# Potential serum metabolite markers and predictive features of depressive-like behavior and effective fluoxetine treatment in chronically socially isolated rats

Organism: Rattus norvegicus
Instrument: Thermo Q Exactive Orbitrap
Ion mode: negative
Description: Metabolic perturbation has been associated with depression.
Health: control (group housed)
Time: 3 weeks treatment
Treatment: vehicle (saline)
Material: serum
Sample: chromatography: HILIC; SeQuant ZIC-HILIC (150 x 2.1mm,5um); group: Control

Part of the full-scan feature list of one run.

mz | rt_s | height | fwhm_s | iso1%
303.131 | 781 | 2.9e5 | 13 | 9
549.167 | 781 | 1.1e5 | 17 | -
282.036 | 781 | 8.5e4 | 13 | -
178.073 | 781 | 6.3e4 | 17 | -
171.948 | 781 | 5.9e4 | 43 | -
256.094 | 781 | 5.1e4 | 10 | -
325.113 | 781 | 3.6e4 | 10 | -
138.032 | 781 | 2.8e4 | 27 | -
229.953 | 781 | 1.6e4 | 30 | -
354.045 | 781 | 1.6e4 | 13 | -
77.016 | 781 | 1.3e4 | 20 | -
233.078 | 785 | 3.8e5 | 13 | 7
296.086 | 785 | 2.7e5 | 13 | -
129.057 | 785 | 2.4e5 | 37 | -
118.905 | 785 | 1.2e5 | 82 | -
364.074 | 785 | 7.3e4 | 13 | -
89.047 | 785 | 6.4e4 | 17 | -
220.008 | 785 | 5.7e4 | 94 | -
255.060 | 785 | 4.1e4 | 10 | -
74.025 | 785 | 4.1e4 | 60 | -
266.088 | 785 | 3.7e4 | 20 | -
432.061 | 785 | 3.4e4 | 13 | -
500.049 | 785 | 1.4e4 | 13 | -
308.996 | 785 | 9.1e3 | 54 | -
86.000 | 788 | 2.0e5 | 23 | -
215.033 | 788 | 5.3e4 | 64 | -
217.030 | 788 | 1.9e4 | 57 | -
118.060 | 788 | 1.1e4 | 47 | -
222.000 | 788 | 1.1e4 | 33 | -
106.006 | 788 | 9.3e3 | 30 | -
174.003 | 791 | 3.3e5 | 50 | 4
131.047 | 791 | 9.9e4 | 13 | -
236.078 | 791 | 3.3e4 | 13 | -
189.053 | 791 | 2.6e4 | 10 | -
387.115 | 791 | 2.6e4 | 10 | -
384.935 | 791 | 1.8e4 | 60 | -
307.065 | 791 | 1.8e4 | 44 | -
309.130 | 791 | 1.5e4 | 23 | -
452.923 | 791 | 1.3e4 | 54 | -
127.005 | 791 | 1.1e4 | 54 | -
177.013 | 791 | 9.9e3 | 54 | -
142.983 | 791 | 9.6e3 | 57 | -
146.037 | 791 | 9.0e3 | 77 | -
61.988 | 795 | 4.7e5 | 50 | -
126.937 | 795 | 3.3e5 | 33 | -
235.926 | 795 | 3.2e5 | 13 | -
136.864 | 795 | 2.6e5 | 13 | -
231.932 | 795 | 2.5e5 | 13 | -
102.950 | 795 | 2.1e5 | 13 | -
188.934 | 795 | 1.1e5 | 13 | -
71.014 | 795 | 1.0e5 | 13 | -
189.932 | 795 | 9.6e4 | 13 | -
188.950 | 795 | 7.3e4 | 13 | -
194.925 | 795 | 7.2e4 | 13 | -
258.916 | 795 | 6.8e4 | 13 | -
144.961 | 795 | 6.2e4 | 13 | -
89.003 | 795 | 5.9e4 | 34 | -
160.843 | 795 | 5.8e4 | 13 | -
293.081 | 795 | 5.7e4 | 13 | -
162.840 | 795 | 5.7e4 | 17 | -
98.908 | 795 | 4.9e4 | 30 | -
90.934 | 795 | 4.4e4 | 17 | -
362.875 | 795 | 4.4e4 | 17 | -
187.943 | 795 | 4.4e4 | 13 | -
145.943 | 795 | 4.2e4 | 13 | -
178.921 | 795 | 4.0e4 | 17 | -
203.937 | 795 | 3.4e4 | 17 | -
138.861 | 795 | 3.2e4 | 17 | -
148.920 | 795 | 2.8e4 | 17 | -
89.049 | 795 | 2.6e4 | 10 | -
240.911 | 795 | 2.5e4 | 10 | -
232.932 | 795 | 2.4e4 | 17 | -
360.974 | 795 | 2.2e4 | 57 | -
326.903 | 795 | 2.1e4 | 27 | -
233.931 | 795 | 1.9e4 | 17 | -
160.898 | 795 | 1.9e4 | 84 | -
336.141 | 795 | 1.7e4 | 23 | -
394.890 | 795 | 1.1e4 | 54 | -
123.010 | 795 | 1.0e4 | 133 | -
75.009 | 798 | 3.8e5 | 20 | -
202.084 | 798 | 5.0e4 | 13 | -
645.803 | 798 | 3.0e4 | 17 | -
148.981 | 798 | 2.3e4 | 54 | -
217.083 | 798 | 1.5e4 | 44 | -
265.104 | 798 | 1.3e4 | 20 | -
157.038 | 798 | 1.2e4 | 40 | -
306.919 | 798 | 1.1e4 | 51 | -
208.935 | 798 | 1.1e4 | 51 | -
496.949 | 798 | 1.0e4 | 34 | -
121.042 | 798 | 9.7e3 | 87 | -
337.013 | 798 | 9.6e3 | 37 | -
122.034 | 798 | 9.6e3 | 40 | -
235.954 | 798 | 9.0e3 | 44 | -
246.110 | 801 | 7.0e4 | 13 | -
648.199 | 801 | 6.6e4 | 20 | -
172.959 | 801 | 5.8e4 | 64 | -
124.009 | 801 | 4.7e4 | 17 | -
262.989 | 801 | 3.6e4 | 70 | -
314.019 | 801 | 3.3e4 | 23 | -
259.013 | 801 | 2.6e4 | 13 | -
218.964 | 801 | 2.5e4 | 60 | -
312.130 | 801 | 1.4e4 | 27 | -
428.961 | 801 | 1.0e4 | 44 | -
239.035 | 805 | 1.2e5 | 13 | -
243.968 | 805 | 1.1e5 | 34 | -
89.047 | 805 | 6.4e4 | 34 | -
286.177 | 805 | 3.2e4 | 17 | -
242.052 | 805 | 3.1e4 | 60 | -
197.964 | 805 | 2.5e4 | 47 | -
707.318 | 805 | 1.8e4 | 14 | -
126.906 | 805 | 1.6e4 | 60 | -
121.945 | 805 | 1.4e4 | 44 | -
173.963 | 805 | 1.4e4 | 137 | -
89.008 | 805 | 1.4e4 | 74 | -
258.075 | 805 | 1.3e4 | 20 | -
580.279 | 808 | 4.5e5 | 17 | 53
75.009 | 808 | 4.1e5 | 14 | -
101.025 | 808 | 3.4e5 | 17 | -
696.327 | 808 | 2.6e5 | 17 | 82
86.000 | 808 | 2.2e5 | 34 | -
73.971 | 808 | 1.0e5 | 413 | -
260.089 | 808 | 5.5e4 | 14 | -
147.042 | 808 | 4.4e4 | 14 | -
241.131 | 808 | 4.2e4 | 14 | -
89.033 | 808 | 3.9e4 | 57 | -
300.120 | 808 | 2.4e4 | 14 | -
187.009 | 808 | 2.0e4 | 50 | -
211.914 | 808 | 1.4e4 | 60 | -
112.005 | 808 | 9.7e3 | 57 | -
306.999 | 808 | 9.4e3 | 57 | -
129.057 | 812 | 2.8e5 | 50 | -
71.014 | 812 | 1.1e5 | 44 | -
83.025 | 812 | 9.1e4 | 110 | -
188.987 | 812 | 7.7e4 | 17 | -
666.322 | 812 | 5.7e4 | 17 | 73
146.984 | 812 | 4.7e4 | 50 | -
119.948 | 812 | 4.6e4 | 44 | -
138.032 | 812 | 3.2e4 | 169 | -
112.984 | 812 | 2.9e4 | 24 | -
591.270 | 812 | 1.9e4 | 17 | 69
293.049 | 812 | 1.7e4 | 60 | -
94.926 | 812 | 1.6e4 | 40 | -
649.203 | 812 | 1.6e4 | 20 | -
109.031 | 812 | 1.3e4 | 17 | -
268.943 | 812 | 1.3e4 | 14 | -
170.945 | 812 | 1.0e4 | 54 | -
114.935 | 812 | 1.0e4 | 220 | -
342.957 | 812 | 9.7e3 | 40 | -
641.793 | 815 | 4.5e4 | 14 | 70
162.895 | 815 | 2.4e4 | 54 | -
118.017 | 815 | 1.1e4 | 322 | -
340.960 | 815 | 1.0e4 | 50 | -
110.987 | 818 | 5.1e4 | 34 | -
307.115 | 818 | 4.4e4 | 14 | -
292.987 | 818 | 2.8e4 | 47 | -
213.911 | 818 | 1.3e4 | 54 | -
323.146 | 818 | 1.0e4 | 14 | -
232.925 | 818 | 9.9e3 | 54 | -
775.362 | 822 | 5.4e5 | 14 | 80
146.967 | 822 | 2.2e5 | 60 | -
91.029 | 822 | 2.0e5 | 14 | -
786.352 | 822 | 2.8e4 | 14 | 119
259.120 | 822 | 1.5e4 | 23 | -
244.094 | 822 | 1.2e4 | 17 | -
269.025 | 822 | 1.1e4 | 51 | -
258.039 | 825 | 9.8e4 | 13 | -
161.058 | 825 | 4.7e4 | 13 | -
136.089 | 825 | 3.0e4 | 17 | -
92.929 | 825 | 2.7e4 | 50 | -
78.959 | 825 | 2.0e4 | 40 | -
160.023 | 825 | 1.0e4 | 130 | -
324.924 | 825 | 9.6e3 | 44 | -
75.009 | 828 | 4.0e5 | 33 | -
101.025 | 828 | 3.1e5 | 60 | -
273.120 | 828 | 1.3e5 | 13 | -
202.084 | 828 | 5.5e4 | 13 | -
232.094 | 828 | 3.6e4 | 33 | -
180.079 | 828 | 3.1e4 | 17 | -
146.026 | 828 | 1.0e4 | 186 | -
135.031 | 832 | 5.0e5 | 17 | -
103.041 | 832 | 4.5e5 | 196 | -
333.059 | 832 | 3.0e5 | 13 | -
121.031 | 832 | 9.8e4 | 226 | -
89.003 | 832 | 6.1e4 | 53 | -
89.034 | 832 | 4.3e4 | 37 | -
89.016 | 832 | 3.7e4 | 30 | -
251.077 | 832 | 2.7e4 | 77 | -
89.007 | 832 | 1.6e4 | 87 | -
277.054 | 832 | 1.6e4 | 33 | -
89.048 | 835 | 6.5e4 | 27 | -
438.076 | 835 | 5.5e4 | 23 | 12
150.999 | 835 | 3.7e4 | 153 | -
171.007 | 835 | 3.6e4 | 27 | -
695.180 | 835 | 3.5e4 | 13 | -
163.909 | 835 | 3.0e4 | 23 | -
204.049 | 835 | 2.7e4 | 30 | -
155.047 | 835 | 2.6e4 | 80 | -
159.871 | 835 | 2.4e4 | 66 | -
243.077 | 835 | 2.0e4 | 13 | -
145.099 | 835 | 1.9e4 | 13 | -
185.119 | 835 | 1.9e4 | 27 | -
402.026 | 835 | 1.8e4 | 13 | -
233.155 | 835 | 1.7e4 | 30 | -
302.242 | 835 | 1.7e4 | 13 | -
165.907 | 835 | 1.6e4 | 17 | -
77.016 | 835 | 1.4e4 | 23 | -
272.089 | 835 | 1.1e4 | 50 | -
188.922 | 835 | 1.1e4 | 13 | -
457.236 | 835 | 1.0e4 | 46 | -
172.099 | 835 | 1.0e4 | 133 | -
559.204 | 838 | 5.0e5 | 13 | 20
370.088 | 838 | 3.9e5 | 17 | 11
346.127 | 838 | 2.1e5 | 17 | -
61.988 | 838 | 1.4e5 | 20 | -
292.072 | 838 | 1.2e5 | 17 | -
627.192 | 838 | 1.0e5 | 13 | 25
356.099 | 838 | 9.1e4 | 13 | -
168.044 | 838 | 7.9e4 | 13 | -
319.091 | 838 | 6.7e4 | 17 | -
816.308 | 838 | 6.6e4 | 13 | -
75.527 | 838 | 5.1e4 | 13 | -
152.997 | 838 | 4.6e4 | 13 | -
78.958 | 838 | 4.4e4 | 13 | -
294.069 | 838 | 4.3e4 | 17 | -
129.021 | 838 | 3.6e4 | 93 | -
140.036 | 838 | 2.9e4 | 203 | -
243.028 | 838 | 2.8e4 | 17 | -
448.031 | 838 | 2.7e4 | 17 | -
183.005 | 838 | 2.5e4 | 130 | -
549.175 | 838 | 2.0e4 | 13 | -
186.924 | 838 | 1.9e4 | 17 | -
60.521 | 838 | 1.8e4 | 13 | -
425.964 | 838 | 1.8e4 | 13 | -
671.218 | 838 | 1.6e4 | 17 | -
160.063 | 838 | 1.0e4 | 57 | -
139.016 | 838 | 9.6e3 | 77 | -
576.195 | 838 | 9.4e3 | 13 | -
169.088 | 838 | 9.2e3 | 114 | -
180.924 | 838 | 9.1e3 | 100 | -
201.039 | 842 | 3.7e5 | 30 | 6
224.068 | 842 | 1.6e4 | 17 | -
194.104 | 842 | 1.4e4 | 170 | -
199.023 | 842 | 9.9e3 | 37 | -
135.031 | 845 | 4.8e5 | 20 | -
155.875 | 845 | 1.7e5 | 60 | -
157.873 | 845 | 8.0e4 | 70 | -
140.987 | 845 | 6.1e4 | 213 | -
89.017 | 845 | 4.0e4 | 36 | -
414.115 | 845 | 2.2e4 | 23 | -
191.068 | 845 | 1.9e4 | 13 | -
506.063 | 845 | 1.7e4 | 27 | -
482.102 | 845 | 1.3e4 | 33 | -
661.306 | 845 | 1.3e4 | 17 | -
550.090 | 845 | 1.1e4 | 27 | -
127.005 | 845 | 1.0e4 | 30 | -
153.032 | 845 | 9.9e3 | 147 | -
75.009 | 848 | 3.5e5 | 20 | -
124.009 | 848 | 3.5e4 | 40 | -
185.013 | 848 | 2.4e4 | 67 | -
187.043 | 848 | 2.1e4 | 120 | -
238.950 | 848 | 1.6e4 | 110 | -
132.869 | 852 | 3.9e5 | 13 | -
89.048 | 852 | 5.3e4 | 17 | -
152.003 | 852 | 1.6e4 | 20 | -
187.009 | 852 | 1.4e4 | 23 | -
174.003 | 855 | 3.3e5 | 109 | 4
237.055 | 855 | 7.7e4 | 17 | -
220.008 | 855 | 4.2e4 | 26 | -
221.013 | 855 | 3.5e4 | 36 | -
248.961 | 855 | 3.5e4 | 90 | -
89.035 | 855 | 3.1e4 | 47 | -
195.993 | 855 | 2.9e4 | 33 | -
711.829 | 855 | 2.4e4 | 20 | 57
77.016 | 855 | 1.3e4 | 23 | -
252.136 | 855 | 1.2e4 | 20 | -
280.028 | 855 | 1.1e4 | 30 | -
306.999 | 855 | 9.5e3 | 113 | -
112.005 | 855 | 9.2e3 | 76 | -
129.977 | 858 | 6.9e4 | 109 | -
148.981 | 858 | 2.0e4 | 109 | -
292.987 | 858 | 1.9e4 | 66 | -
360.974 | 858 | 1.4e4 | 26 | -
384.935 | 858 | 1.1e4 | 36 | -
337.013 | 858 | 9.7e3 | 53 | -
394.891 | 858 | 8.9e3 | 50 | -
129.057 | 862 | 2.7e5 | 50 | -
86.000 | 862 | 1.9e5 | 23 | -
172.959 | 862 | 3.6e4 | 40 | -
262.989 | 862 | 2.9e4 | 33 | -
160.898 | 862 | 2.8e4 | 139 | -
178.881 | 862 | 1.9e4 | 67 | -
180.879 | 862 | 1.1e4 | 60 | -
208.935 | 862 | 1.0e4 | 60 | -
227.116 | 865 | 3.8e5 | 13 | -
293.049 | 865 | 1.6e4 | 40 | -
295.102 | 865 | 1.4e4 | 13 | -
250.018 | 865 | 1.1e4 | 43 | -
89.007 | 865 | 9.9e3 | 70 | -
238.932 | 865 | 9.8e3 | 109 | -
112.991 | 868 | 2.6e4 | 56 | -
294.113 | 868 | 2.5e4 | 17 | -
61.988 | 871 | 5.3e5 | 33 | -
118.052 | 871 | 1.5e5 | 332 | -
243.171 | 871 | 5.1e4 | 13 | 10
89.014 | 871 | 1.6e4 | 36 | -
185.130 | 871 | 1.5e4 | 10 | -
326.903 | 871 | 9.8e3 | 60 | -
126.937 | 875 | 4.1e5 | 33 | -
136.042 | 875 | 1.4e4 | 213 | -
94.982 | 875 | 9.2e3 | 109 | -
118.905 | 878 | 1.7e5 | 46 | -
221.974 | 878 | 2.9e4 | 23 | -
199.979 | 878 | 1.5e4 | 20 | -
127.004 | 878 | 9.5e3 | 40 | -
224.078 | 881 | 1.1e5 | 13 | 8
214.049 | 881 | 7.3e4 | 13 | -
469.781 | 881 | 6.1e4 | 20 | -
268.104 | 881 | 5.3e4 | 13 | -
112.989 | 881 | 3.3e4 | 17 | -
336.859 | 881 | 3.0e4 | 23 | -
131.084 | 881 | 2.3e4 | 17 | -
216.046 | 881 | 1.6e4 | 13 | -
715.339 | 881 | 1.2e4 | 13 | -
233.931 | 881 | 1.2e4 | 37 | -
241.068 | 881 | 1.1e4 | 17 | -
132.869 | 885 | 4.3e5 | 33 | -
75.009 | 885 | 3.7e5 | 20 | -
235.926 | 885 | 2.1e5 | 13 | -
146.940 | 885 | 2.1e5 | 46 | 3
91.029 | 885 | 2.0e5 | 43 | -
89.048 | 885 | 5.5e4 | 33 | -
352.853 | 885 | 5.0e4 | 20 | -
197.105 | 885 | 5.0e4 | 13 | -
89.035 | 885 | 4.3e4 | 23 | -
207.932 | 885 | 3.0e4 | 13 | -
172.869 | 885 | 2.0e4 | 40 | -
180.900 | 885 | 1.7e4 | 43 | -
383.006 | 885 | 9.7e3 | 73 | -
61.988 | 888 | 5.7e5 | 50 | -
258.146 | 888 | 5.0e4 | 17 | -
170.872 | 888 | 3.0e4 | 40 | -
126.937 | 891 | 4.3e5 | 40 | -
128.934 | 891 | 2.9e5 | 117 | -
118.905 | 891 | 1.7e5 | 20 | -
253.120 | 891 | 1.8e4 | 20 | -
338.980 | 891 | 1.7e4 | 40 | -
77.016 | 891 | 1.4e4 | 37 | -
94.040 | 891 | 1.1e4 | 133 | -
201.136 | 895 | 4.7e5 | 13 | 8
116.908 | 895 | 1.7e5 | 73 | -
269.123 | 895 | 2.6e4 | 10 | -
112.983 | 895 | 1.7e4 | 43 | -
269.025 | 895 | 9.3e3 | 63 | -
129.057 | 898 | 3.0e5 | 37 | -
203.006 | 898 | 6.4e4 | 66 | 16
146.984 | 898 | 5.1e4 | 109 | -
92.929 | 898 | 2.5e4 | 106 | -
80.975 | 898 | 1.9e4 | 275 | -
197.023 | 898 | 1.3e4 | 36 | -
304.909 | 898 | 1.2e4 | 36 | -
158.973 | 898 | 1.0e4 | 50 | -
130.985 | 901 | 1.9e5 | 63 | 15
160.843 | 901 | 1.6e5 | 40 | -
162.840 | 901 | 1.5e5 | 40 | -
215.033 | 901 | 5.9e4 | 116 | -
226.967 | 901 | 5.5e4 | 57 | 12
164.837 | 901 | 5.2e4 | 40 | -
112.939 | 901 | 5.0e4 | 13 | -
157.000 | 901 | 4.7e4 | 66 | -
187.862 | 901 | 3.4e4 | 40 | -
172.995 | 901 | 3.1e4 | 63 | -
270.992 | 901 | 3.1e4 | 70 | -
260.125 | 901 | 2.0e4 | 17 | -
208.962 | 901 | 1.7e4 | 40 | -
129.006 | 901 | 1.4e4 | 63 | -
150.948 | 901 | 1.1e4 | 60 | -
80.917 | 901 | 9.6e3 | 139 | -
146.967 | 905 | 3.9e5 | 109 | -
242.052 | 905 | 3.8e4 | 113 | -
217.030 | 905 | 2.2e4 | 93 | -
121.945 | 905 | 2.2e4 | 103 | -
148.951 | 905 | 2.0e4 | 70 | -
294.953 | 905 | 1.7e4 | 50 | -
379.996 | 905 | 1.6e4 | 13 | -
168.837 | 905 | 9.3e3 | 33 | -
132.869 | 908 | 3.4e5 | 33 | -
101.025 | 908 | 2.5e5 | 20 | -
274.141 | 908 | 2.3e5 | 13 | 12
195.089 | 908 | 5.9e4 | 13 | -
245.126 | 908 | 2.3e4 | 13 | -
296.123 | 908 | 2.0e4 | 17 | -
112.991 | 908 | 1.9e4 | 23 | -
89.002 | 911 | 5.9e4 | 33 | -
135.972 | 911 | 3.0e4 | 146 | -
102.990 | 911 | 2.9e4 | 60 | -
135.946 | 911 | 2.0e4 | 20 | -
128.934 | 915 | 2.9e5 | 23 | -
235.926 | 915 | 1.8e5 | 13 | -
217.120 | 915 | 1.3e5 | 13 | -
119.948 | 915 | 7.1e4 | 109 | -
